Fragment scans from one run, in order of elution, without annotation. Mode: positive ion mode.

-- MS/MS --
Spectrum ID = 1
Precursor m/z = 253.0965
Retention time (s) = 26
     Mass    height
   81.033        95
  110.032        70
  110.057        79
  119.032        58
  119.086       101
  120.077        78
  122.058       176
  123.076       126
  127.056        67
  133.051        69
  134.059        78
  136.067        92
  137.044       999
  137.095        84
  138.051       112
  146.061        58
  147.068       121
  148.075       113
  157.015        66
  159.114        88
  162.053        64
  164.071        88
  175.058        65
  176.069        69
  179.109        90
  194.080        98
  195.101        62
  207.078        59

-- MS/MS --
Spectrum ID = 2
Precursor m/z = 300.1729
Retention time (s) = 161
     Mass    height
   87.044       871
   94.064       289
  111.041       265
  121.098       269
  123.078       362
  136.077       379
  137.093       999
  139.003       413
  164.078       341
  171.108       406
  182.091       362
  213.138       317
  281.158       541

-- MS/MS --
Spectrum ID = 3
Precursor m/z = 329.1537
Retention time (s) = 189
     Mass    height
   72.081        45
  101.057        30
  111.076        35
  119.048        56
  120.079        30
  123.067        97
  135.054       230
  136.075       106
  138.089       144
  139.074        69
  150.054        30
  152.070       186
  166.031        50
  166.083        81
  167.094        41
  168.048        55
  171.079        35
  172.073        40
  181.083        51
  185.163        29
  198.057       999
  215.144        33
  226.042        44
  243.139        36
  265.085        33
  284.102        30
  299.124       151
  327.129        43

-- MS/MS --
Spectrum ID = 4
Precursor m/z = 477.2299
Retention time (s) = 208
     Mass    height
   84.044        53
  110.066        80
  121.097        73
  135.115       122
  141.048        59
  168.062        56
  179.068        51
  209.077        90
  230.074       191
  231.080        62
  237.108        83
  249.106        69
  251.089        82
  251.124       156
  253.108        61
  257.096        50
  267.120        68
  271.093        49
  271.116        61
  277.072        79
  279.131        96
  289.095        56
  289.137        53
  293.135        56
  458.164        79
  460.162        67
  477.231       999

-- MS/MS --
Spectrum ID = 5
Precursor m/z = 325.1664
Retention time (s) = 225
     Mass    height
   83.084       375
   96.042       108
   97.065        92
  109.063        62
  109.098        49
  122.060        56
  123.080       120
  126.090       723
  127.092        63
  136.074       999
  137.058       416
  138.063        73
  154.085        52
  159.114        71
  164.069       395
  165.055       341
  177.094        49
  181.093        88
  182.080       440
  183.084        65
  200.088        54
  235.128        73
  237.087        58
  261.116        76
  263.161       180
  267.120        48
  307.150        77
  323.146       173

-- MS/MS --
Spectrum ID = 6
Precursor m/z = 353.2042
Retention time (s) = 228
     Mass    height
  111.080        38
  116.069        43
  120.079        35
  123.081        55
  126.091       112
  136.074       430
  137.057        57
  137.076        54
  139.005        47
  164.070       999
  165.052       226
  165.074       155
  166.057        39
  181.082        34
  182.082        68
  184.099        41
  186.051        31
  193.092        89
  193.122        32
  194.116       104
  207.113        43
  210.111       280
  211.092        57
  211.117        55
  223.089        44
  257.128        33
  293.140        41
  351.172        52

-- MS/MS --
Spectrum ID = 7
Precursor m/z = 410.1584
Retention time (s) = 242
     Mass    height
  120.079        64
  121.099        60
  123.039        84
  123.079        68
  157.015        66
  180.099        68
  196.093        71
  209.076       116
  223.091       136
  224.126       147
  225.130        60
  237.107        81
  238.115        64
  251.092        61
  251.130       102
  257.101        63
  265.099        85
  266.076        66
  272.089       295
  285.094       122
  287.113       140
  323.169        65
  325.157        60
  355.090        64
  374.141       148
  392.147       384
  408.203        61
  410.158       999

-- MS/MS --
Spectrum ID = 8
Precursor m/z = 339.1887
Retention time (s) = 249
     Mass    height
  107.083        25
  109.065        39
  123.039        30
  124.079        37
  126.090        36
  136.074       457
  137.074        26
  150.052        29
  154.083        37
  163.032        40
  163.073        27
  164.041        67
  164.069       999
  165.047        54
  165.072        95
  166.077        35
  181.078        45
  182.079       186
  183.082        25
  193.083        26
  209.077        69
  257.126        47
  279.153        43
  281.095        29
  285.120        32
  323.119        44
  337.163        50
  337.192        34

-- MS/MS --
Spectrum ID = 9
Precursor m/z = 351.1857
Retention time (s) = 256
     Mass    height
   93.068        33
  106.065        27
  109.099        27
  124.074        27
  136.075       211
  137.058        72
  137.079        53
  161.098        27
  162.089        38
  164.069       999
  165.071        94
  166.078        45
  181.077        47
  182.080       196
  193.091        42
  196.095        75
  205.086        29
  209.077        50
  211.090        31
  219.069        29
  233.084        28
  233.113        31
  249.101        30
  291.154        54
  293.173        30
  306.125        29
  349.130        41
  349.190        60

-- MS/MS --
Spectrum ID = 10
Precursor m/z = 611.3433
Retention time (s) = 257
     Mass    height
  166.085        69
  180.100        68
  181.083        40
  267.121        55
  299.136        58
  307.154        38
  323.146        41
  329.150        60
  343.165       744
  344.171       854
  345.180       559
  346.184        97
  440.217        53
  466.232       217
  467.235        67
  468.246        93
  469.257       241
  470.265       713
  471.270       180
  484.243       143
  486.260       492
  487.261       204
  565.302        93
  566.309        42
  591.318       270
  592.318        64
  609.328       462
  611.341       999

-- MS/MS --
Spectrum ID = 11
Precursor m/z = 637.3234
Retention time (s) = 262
     Mass    height
  343.164       361
  344.172       999
  345.176       210
  346.179        26
  468.247        21
  469.257       186
  470.260        64
  512.239       140
  513.241        46
  637.323       421

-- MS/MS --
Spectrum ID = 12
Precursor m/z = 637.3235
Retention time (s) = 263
     Mass    height
  329.151        22
  343.165       348
  344.172       999
  345.176       207
  346.179        32
  468.248        22
  469.257       186
  470.259        51
  512.239       119
  513.239        33
  637.323       389

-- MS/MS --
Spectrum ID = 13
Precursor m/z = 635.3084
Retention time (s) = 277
     Mass    height
  123.041        68
  126.090        57
  137.058       109
  168.099        87
  171.109        72
  180.100       107
  181.081        58
  207.063        62
  209.077       109
  255.123        71
  269.143        62
  283.113        62
  291.160        62
  301.152        68
  313.166        73
  329.154       171
  339.137        75
  343.127       220
  343.169        57
  344.169        73
  357.158        58
  387.189       120
  430.328       107
  510.223       999
  511.222       340
  512.237        95
  617.293        60
  635.311       307

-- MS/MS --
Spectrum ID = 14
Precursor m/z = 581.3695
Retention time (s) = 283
     Mass    height
  123.038        36
  123.079        78
  126.091        33
  137.057        60
  152.104        58
  167.067        32
  180.101        84
  221.112        32
  223.095        63
  237.108        30
  251.125        31
  267.117        40
  283.116        38
  295.114        41
  295.153        65
  297.127        44
  303.167        40
  323.145        41
  325.155        29
  330.197        43
  331.203       410
  332.202        60
  337.161        54
  456.286       999
  457.289       237
  458.287        35
  579.341        53
  581.367       863

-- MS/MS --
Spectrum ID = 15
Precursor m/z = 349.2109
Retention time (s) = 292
     Mass    height
   83.086        55
  108.079       400
  109.080        26
  123.078        41
  126.088        25
  136.075       142
  137.081        37
  139.004        31
  150.090        49
  168.101        85
  196.095       999
  197.098        80
  198.100        27
  224.128       983
  225.132       107
  226.132        25
  229.136        21
  347.182        29

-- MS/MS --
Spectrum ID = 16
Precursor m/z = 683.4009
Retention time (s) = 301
     Mass    height
  137.055        21
  197.076        20
  301.155        30
  466.233       108
  467.239        66
  512.275       999
  513.279       363
  514.283        68
  591.316        87
  592.316        34

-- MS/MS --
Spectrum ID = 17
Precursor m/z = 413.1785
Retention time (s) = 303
     Mass    height
   99.044        83
  105.071       106
  107.046       101
  112.073        92
  113.058        91
  121.062        71
  123.040       113
  133.063       999
  134.065       149
  135.042        70
  137.057       180
  139.003       144
  139.074        68
  145.102       104
  147.081       102
  151.039       143
  179.068       378
  181.087       125
  193.080        69
  195.098        69
  197.075        74
  209.079       413
  223.093        99
  251.089        97
  253.134        76
  255.121        95
  273.110       489
  274.112       129

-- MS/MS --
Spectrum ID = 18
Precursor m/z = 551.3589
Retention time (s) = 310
     Mass    height
  126.091        26
  166.085        33
  299.176       373
  300.182       826
  301.190       706
  302.194       129
  424.257        97
  425.266       148
  426.275       999
  427.278       284
  428.279        41
  549.343       203
  551.359       477

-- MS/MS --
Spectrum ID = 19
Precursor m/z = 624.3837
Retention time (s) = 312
     Mass    height
  393.970        23
  455.988        22
  475.993        26
  477.989        44
  498.296        28
  540.006       116
  558.017        39
  622.029       999

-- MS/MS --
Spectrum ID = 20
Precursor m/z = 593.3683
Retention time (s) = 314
     Mass    height
  123.041        83
  137.058        45
  166.086        48
  197.077        52
  223.094        62
  255.120        85
  297.125        51
  298.123        70
  299.137       114
  299.173       176
  300.180        93
  344.169        46
  345.178       217
  394.211       182
  395.214        56
  422.243       983
  423.249       999
  424.255       404
  425.263        69
  464.214        96
  465.223       175
  466.234       233
  467.235        51
  470.262       373
  471.266        98
  547.327       331
  548.332       171
  591.303       126

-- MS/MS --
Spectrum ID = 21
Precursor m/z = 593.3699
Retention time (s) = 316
     Mass    height
  123.043       119
  137.056       206
  166.086       135
  180.101       346
  181.082       167
  195.096       118
  197.077       127
  223.091       118
  237.107       102
  299.174       161
  300.182       234
  303.169       274
  305.187       101
  323.148       131
  329.153       149
  345.179       678
  394.207       112
  422.243       952
  423.253       590
  424.257       336
  425.260       119
  465.225       184
  466.229       151
  470.265       999
  471.269       167
  547.325       365
  548.333       192
  591.310       107

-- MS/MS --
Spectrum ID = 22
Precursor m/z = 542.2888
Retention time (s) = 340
     Mass    height
  123.040        75
  125.093        37
  137.055        52
  139.073        28
  162.111       999
  163.116        76
  181.084        42
  193.079        28
  195.097        52
  197.076        38
  209.076        44
  223.095        34
  237.107        48
  239.122        31
  253.140        35
  255.149       230
  267.121        28
  271.140        31
  278.159        31
  295.115        56
  297.132        30
  339.175        53
  362.221        38
  381.184        63
  420.230        39
  422.243       737
  483.217        90
  484.212        29

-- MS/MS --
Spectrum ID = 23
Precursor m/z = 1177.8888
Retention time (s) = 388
     Mass    height
  339.268        60
  357.278       999
  358.282       266
  359.285        34
  375.289       180
  376.292        47
  393.299        22
  767.583        28
  785.593       140
  786.597        76
  787.600        21

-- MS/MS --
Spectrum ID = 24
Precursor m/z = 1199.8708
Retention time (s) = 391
     Mass    height
  357.280        20
  413.269        54
  415.281       999
  416.284       257
  417.290        50
  433.293       102
  434.300        35
  807.572       188
  808.577        81
  809.578        27

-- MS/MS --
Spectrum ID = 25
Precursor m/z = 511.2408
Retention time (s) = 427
     Mass    height
  121.098        23
  123.040        73
  123.080        48
  123.117        22
  137.094        57
  153.051        25
  163.072        26
  165.052        27
  177.088        31
  181.082        50
  195.099        43
  209.078        69
  221.113        24
  223.094        37
  249.105        25
  265.102        25
  267.119        45
  268.121        24
  277.139        33
  281.139        24
  283.114        29
  295.118        39
  327.138        22
  381.181        26
  452.223       124
  453.228        49
  509.271        24
  511.234       999

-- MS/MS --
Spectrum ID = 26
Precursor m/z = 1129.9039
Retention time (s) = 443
     Mass    height
  149.131        25
  163.147        23
  169.121        26
  177.163        22
  195.137        29
  209.152        25
  223.168        23
  245.225        23
  249.184        25
  263.200        23
  323.273        44
  341.283       136
  342.287        38
  359.294       999
  360.297       262
  361.300        34

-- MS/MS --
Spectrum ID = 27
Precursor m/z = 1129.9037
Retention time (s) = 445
     Mass    height
  149.131        28
  163.147        25
  169.121        29
  177.163        26
  195.137        31
  209.153        25
  223.169        23
  245.225        27
  249.185        26
  263.200        25
  323.273        52
  341.284       148
  342.287        33
  359.294       999
  360.297       263
  361.300        32

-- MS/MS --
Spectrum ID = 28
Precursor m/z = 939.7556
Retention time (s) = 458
     Mass    height
  339.220       169
  340.224        29
  357.231       319
  358.235        59
  375.242       139
  376.245        22
  639.487       999
  640.491       421
  641.492       105

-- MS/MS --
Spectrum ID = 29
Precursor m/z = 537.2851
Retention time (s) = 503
     Mass    height
  123.040        14
  123.079        10
  181.082        12
  197.078         9
  209.078        10
  255.118         9
  295.115        11
  363.173        10
  407.227        14
  421.237        13
  422.247        31
  435.218        12
  435.253        14
  436.262        19
  437.270        94
  438.275        33
  449.234        29
  465.304        17
  494.267        13
  507.238         9
  508.248        35
  509.291       373
  510.293       146
  511.297        21
  521.261        11
  522.263        79
  523.270        29
  537.286       999

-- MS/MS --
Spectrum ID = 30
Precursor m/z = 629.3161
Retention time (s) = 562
     Mass    height
  113.059       265
  123.040       999
  123.079       371
  137.056       525
  169.085       209
  181.082       411
  183.063       231
  193.081       306
  195.099       426
  197.077       450
  209.077       405
  211.091       350
  221.114       241
  235.129       198
  237.108       360
  239.123       196
  255.121       376
  267.121       323
  295.150       199
  311.144       315
  313.158       376
  323.146       231
  325.158       286
  329.157       879
  341.157       366
  369.188       265
  385.182       192
  627.306       284

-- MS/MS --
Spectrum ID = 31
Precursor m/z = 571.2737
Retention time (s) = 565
     Mass    height
  121.061       197
  123.041       999
  123.079       273
  137.057       599
  137.094       271
  179.066       208
  179.104       403
  181.083       554
  193.082       242
  195.099       520
  197.078       471
  209.076       588
  211.092       241
  223.093       321
  235.128       255
  237.105       463
  253.100       202
  255.120       453
  265.103       214
  267.120       216
  281.135       249
  285.276       216
  295.147       302
  309.131       220
  313.162       440
  325.161       275
  329.154       800
  569.288       229

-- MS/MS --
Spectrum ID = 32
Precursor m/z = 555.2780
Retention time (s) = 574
     Mass    height
  109.099       290
  121.099       240
  123.040       999
  123.079       435
  137.056       431
  139.074       245
  151.071       239
  163.071       220
  181.081       561
  183.061       237
  193.083       462
  195.098       251
  197.078       381
  209.077       450
  221.116       220
  223.093       273
  235.131       344
  237.110       385
  253.105       293
  253.142       296
  255.120       271
  267.120       272
  293.138       280
  295.116       364
  295.149       387
  313.160       278
  553.293       302
  555.280       319

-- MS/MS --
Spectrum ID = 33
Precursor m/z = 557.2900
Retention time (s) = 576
     Mass    height
  109.100       269
  123.041       999
  123.079       392
  137.056       456
  139.074       302
  179.067       361
  181.082       955
  183.061       281
  193.081       291
  195.098       405
  197.077       483
  209.078       330
  221.115       256
  235.128       322
  237.108       332
  253.103       339
  253.138       339
  255.119       571
  267.118       403
  283.113       292
  295.116       296
  295.151       454
  297.130       274
  307.149       246
  313.161       424
  329.159       355
  555.280       380
  557.291       251

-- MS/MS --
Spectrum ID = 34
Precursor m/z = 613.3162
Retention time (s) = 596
     Mass    height
  123.040       999
  123.079       362
  137.056       526
  137.095       286
  165.051       273
  179.066       361
  179.104       272
  181.082       786
  183.061       391
  193.083       422
  195.097       336
  197.077       593
  209.077       853
  223.093       447
  237.109       587
  251.125       377
  253.103       396
  255.119       463
  281.134       314
  295.149       490
  309.129       340
  311.145       397
  313.161       491
  327.140       273
  329.158       881
  341.159       372
  369.185       493
  611.312       288

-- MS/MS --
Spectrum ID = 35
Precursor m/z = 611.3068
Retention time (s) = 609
     Mass    height
   97.064       377
  113.059       318
  123.040       999
  123.079       668
  137.056       670
  177.088       310
  179.105       398
  181.083       436
  193.084       410
  195.099       428
  197.077       559
  209.078       357
  223.093       451
  237.108       464
  251.124       374
  255.118       610
  267.119       379
  295.116       332
  295.149       333
  307.150       379
  309.131       501
  311.150       326
  323.152       300
  325.158       317
  329.156       878
  341.154       464
  609.315       367
  611.305       317

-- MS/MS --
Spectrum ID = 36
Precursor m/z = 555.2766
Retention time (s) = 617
     Mass    height
   95.083       372
   97.064       427
  109.100       589
  113.058       476
  123.040       999
  123.079       815
  124.084       453
  137.056       583
  177.087       374
  179.067       420
  181.083       920
  195.099       778
  197.078       615
  209.077       586
  221.114       580
  223.093       480
  237.110       591
  239.089       415
  251.124       424
  255.117       489
  267.121       486
  281.136       391
  293.132       375
  295.115       454
  295.149       607
  311.145       462
  313.159       430
  555.272       410

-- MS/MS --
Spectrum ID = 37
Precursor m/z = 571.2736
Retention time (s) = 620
     Mass    height
   97.063       352
  111.079       301
  121.061       339
  123.040       918
  123.079       738
  137.056       587
  137.095       345
  165.089       288
  181.083       999
  183.063       323
  195.100       569
  197.077       510
  209.078       614
  211.091       336
  223.092       386
  237.107       474
  251.124       319
  253.138       304
  255.119       652
  267.120       502
  269.137       295
  309.126       287
  311.146       381
  313.161       577
  325.162       405
  329.157       902
  569.290       312
  571.277       313

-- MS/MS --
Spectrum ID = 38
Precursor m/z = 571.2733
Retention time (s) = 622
     Mass    height
  109.100       282
  123.041       856
  123.079       592
  124.086       335
  137.056       544
  139.072       267
  177.088       331
  179.067       322
  179.104       362
  181.082       748
  183.061       398
  193.082       431
  195.098       421
  197.079       521
  209.078       512
  223.094       356
  235.135       264
  237.109       565
  251.126       447
  253.103       337
  253.140       304
  255.121       522
  267.121       511
  295.150       427
  311.146       324
  325.159       396
  327.143       267
  329.156       999

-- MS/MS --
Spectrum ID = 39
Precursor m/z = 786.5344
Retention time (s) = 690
     Mass    height
  111.080        56
  123.039        49
  123.079        67
  124.085       999
  125.089        79
  179.066        46
  179.104        50
  181.080        56
  195.099        51
  237.109        51
  253.105        52
  255.120        85
  329.155        67
  385.180        63
  387.200        82
  425.213        53
  427.236        48
  439.203        69
  495.265       399
  496.271        99
  551.328       460
  552.331       190
  607.390       582
  608.395       225
  609.398        58
  663.454       347
  664.458       221
  665.458        43

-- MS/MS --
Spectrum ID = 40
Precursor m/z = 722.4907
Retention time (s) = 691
     Mass    height
   97.063        43
   99.042        30
  113.058        26
  123.039        37
  123.079        49
  137.055        31
  153.089        25
  197.078        36
  255.120        46
  329.156        47
  383.158        25
  403.191        35
  439.204       143
  440.206        52
  495.266       958
  496.269       269
  497.272        28
  551.328       999
  552.333       346
  553.332        73
  607.391       897
  608.393       397
  609.399        44
  663.454       546
  664.457       303
  665.464        56
  685.434       171
  686.438        37

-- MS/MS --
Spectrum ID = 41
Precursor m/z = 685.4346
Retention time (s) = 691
     Mass    height
   97.063        52
   99.044        43
  111.078        30
  123.040        82
  123.078        91
  124.084        27
  137.094        32
  139.072        38
  153.090        34
  181.081        35
  183.063        29
  197.077        38
  209.078        61
  221.115        28
  223.093        34
  237.109        36
  255.118        50
  293.134        27
  313.161        30
  329.157       110
  367.173        27
  369.184        43
  381.186        39
  385.180        49
  387.200        38
  683.361        28
  683.578        26
  685.437       999

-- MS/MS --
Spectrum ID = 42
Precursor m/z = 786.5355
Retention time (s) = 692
     Mass    height
  122.096        31
  123.080        38
  124.086       999
  125.059        26
  125.089        78
  139.075        27
  181.082        27
  195.098        29
  197.077        26
  209.077        24
  255.119        24
  329.157        25
  369.185        32
  385.182        26
  387.197        27
  439.205        47
  440.204        24
  495.266       326
  496.268        98
  497.271        25
  551.328       330
  552.331       154
  553.337        28
  607.391       378
  608.395       155
  609.400        35
  663.453       299
  664.457       178

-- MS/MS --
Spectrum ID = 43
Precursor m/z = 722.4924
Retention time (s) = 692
     Mass    height
  123.040        20
  123.079        26
  255.120        27
  329.157        24
  439.204       175
  440.211        55
  495.266       939
  496.269       299
  497.275        35
  551.328       999
  552.332       364
  553.335        60
  607.391       891
  608.395       331
  609.401        88
  663.454       609
  664.457       288
  665.458        46
  685.434       147
  686.440        48

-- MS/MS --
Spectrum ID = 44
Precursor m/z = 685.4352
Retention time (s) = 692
     Mass    height
   97.063        28
  113.056        22
  123.039        55
  123.080        42
  124.086        21
  137.057        44
  137.095        21
  139.075        19
  155.104        20
  181.082        38
  183.063        31
  195.100        37
  197.076        27
  209.077        39
  211.091        23
  223.093        25
  237.108        19
  253.103        20
  255.120        45
  327.139        20
  329.155        57
  343.171        26
  367.171        19
  369.187        25
  385.188        24
  397.181        21
  683.589        19
  685.436       999

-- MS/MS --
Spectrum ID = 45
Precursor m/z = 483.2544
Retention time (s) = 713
     Mass    height
   97.064        93
  109.101        65
  111.080        67
  113.057        77
  121.061       146
  123.039       170
  123.078       319
  124.086       999
  125.056        57
  125.091       121
  137.094        97
  138.064        54
  139.073        62
  163.069        65
  179.106        84
  181.082       115
  181.121        57
  193.083        66
  195.102        93
  237.109        65
  251.123        71
  255.118        72
  293.170        55
  295.153       138
  351.178        60
  407.204        54
  481.230        73
  483.254        66

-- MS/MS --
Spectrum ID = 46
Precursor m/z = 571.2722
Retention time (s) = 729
     Mass    height
  123.041       679
  123.079       378
  124.085       307
  137.056       450
  139.073       196
  179.068       241
  179.105       227
  181.081       559
  183.061       191
  195.100       490
  197.079       293
  207.099       195
  209.077       419
  211.091       230
  223.094       311
  237.107       282
  253.107       231
  255.120       607
  265.103       185
  267.120       211
  295.153       279
  309.129       198
  311.145       255
  313.159       332
  325.161       291
  329.158       999
  383.201       186
  569.290       203

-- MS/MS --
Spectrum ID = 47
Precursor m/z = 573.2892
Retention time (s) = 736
     Mass    height
  123.040       654
  137.055       391
  138.064       229
  179.068       174
  181.083       697
  183.061       380
  195.098       383
  197.078       630
  209.078       322
  211.093       191
  223.095       256
  237.108       272
  253.140       230
  255.119       549
  267.117       299
  269.134       184
  271.114       168
  283.113       174
  295.150       190
  309.165       185
  311.145       207
  313.162       481
  325.163       247
  327.139       176
  329.156       999
  571.272       211
  571.502       230
  573.293       237

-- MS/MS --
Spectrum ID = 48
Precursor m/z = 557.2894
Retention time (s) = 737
     Mass    height
  121.062       213
  123.040       999
  137.056       381
  179.104       234
  181.083       833
  183.062       359
  193.084       371
  195.098       512
  197.077       400
  209.077       495
  211.092       213
  223.094       499
  235.130       263
  237.110       638
  251.125       359
  253.103       253
  253.137       252
  255.120       294
  267.121       339
  269.133       226
  283.115       219
  295.113       206
  295.156       351
  311.150       231
  313.158       217
  329.158       261
  555.273       421
  557.285       426

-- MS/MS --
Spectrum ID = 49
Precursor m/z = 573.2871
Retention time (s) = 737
     Mass    height
  123.041       999
  137.055       330
  163.074       277
  179.066       210
  179.104       227
  181.082       594
  183.061       501
  195.098       487
  197.077       733
  209.075       514
  211.094       234
  223.095       290
  235.130       218
  237.107       421
  251.125       322
  253.142       351
  255.120       731
  267.121       289
  269.136       374
  295.149       218
  311.149       248
  313.160       442
  327.140       216
  329.156       885
  571.303       333
  571.467       241
  571.504       239
  573.287       247

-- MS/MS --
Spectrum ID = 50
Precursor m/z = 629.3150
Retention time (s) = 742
     Mass    height
  123.040       509
  137.057       291
  179.065       119
  181.083       327
  183.062       133
  193.083       133
  195.098       290
  197.077       287
  209.077       379
  223.092       145
  237.108       260
  251.125       148
  253.105       124
  255.119       476
  267.119       145
  269.136       140
  295.150       212
  311.147       267
  313.162       294
  323.144       145
  325.162       288
  329.156       999
  330.159       169
  341.157       319
  343.172       121
  369.185       200
  385.182       117
  627.329       152

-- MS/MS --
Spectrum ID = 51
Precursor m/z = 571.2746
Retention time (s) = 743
     Mass    height
  121.062       238
  123.040       740
  137.055       357
  179.066       228
  179.101       219
  181.083       721
  183.061       343
  193.082       291
  195.099       458
  197.078       576
  207.098       185
  209.077       455
  211.095       241
  223.092       245
  237.110       280
  253.105       258
  253.139       175
  255.120       568
  267.120       288
  295.150       183
  311.148       254
  313.162       475
  323.148       181
  325.160       300
  329.157       999
  341.158       174
  569.296       198
  571.274       234

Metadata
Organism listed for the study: Homo sapiens
Acquired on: maXis
This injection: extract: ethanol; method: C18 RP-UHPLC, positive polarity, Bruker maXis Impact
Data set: CIAO C18-LC-MS/MS Positive Polarity
